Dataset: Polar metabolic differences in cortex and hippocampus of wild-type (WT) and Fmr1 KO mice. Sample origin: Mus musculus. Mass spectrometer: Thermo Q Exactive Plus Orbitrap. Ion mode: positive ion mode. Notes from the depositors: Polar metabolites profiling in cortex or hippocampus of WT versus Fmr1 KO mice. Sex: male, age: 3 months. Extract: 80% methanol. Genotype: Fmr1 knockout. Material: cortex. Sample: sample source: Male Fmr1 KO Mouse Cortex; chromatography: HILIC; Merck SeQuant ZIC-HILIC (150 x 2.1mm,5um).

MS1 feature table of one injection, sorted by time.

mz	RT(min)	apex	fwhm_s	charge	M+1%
284.053	9.05	3.5e5	18	-	-
755.140	9.05	2.7e5	8	-	-
70.066	9.05	2.3e5	28	-	-
148.040	9.05	2.1e5	24	-	-
302.063	9.05	1.8e5	20	-	-
345.105	9.05	1.6e5	11	-	-
129.055	9.05	1.5e5	13	-	-
160.080	9.07	6.1e5	13	-	-
224.103	9.07	4.4e5	16	-	-
93.045	9.07	3.8e5	16	-	-
115.087	9.07	3.3e5	18	-	-
157.074	9.07	3.3e5	16	-	-
706.511	9.07	2.5e5	27	-	-
242.126	9.07	1.6e5	17	-	-
219.097	9.07	1.3e5	14	-	-
113.071	9.09	7.2e5	18	-	-
617.948	9.09	7.1e5	40	-	-
130.055	9.09	2.8e5	11	-	-
706.368	9.09	2.6e5	31	-	-
203.048	9.09	2.4e5	18	-	-
114.055	9.09	2.0e5	20	-	-
134.041	9.09	1.7e5	14	-	-
188.055	9.09	1.7e5	18	-	-
151.096	9.09	1.6e5	155	-	-
706.225	9.12	5.1e5	23	-	-
746.465	9.12	5.0e5	24	-	-
98.060	9.12	4.2e5	17	-	-
345.140	9.12	2.0e5	13	-	-
126.055	9.12	1.4e5	21	-	-
218.113	9.12	1.4e5	11	-	-
378.070	9.14	2.9e5	14	-	-
823.928	9.14	1.6e5	14	-	-
173.021	9.16	5.0e5	21	-	-
705.939	9.16	3.3e5	40	-	-
405.009	9.16	2.7e5	20	-	-
746.216	9.16	2.7e5	14	-	-
264.039	9.16	2.5e5	14	-	-
855.065	9.16	2.2e5	13	-	-
360.060	9.16	2.1e5	17	-	-
706.654	9.16	1.8e5	13	-	-
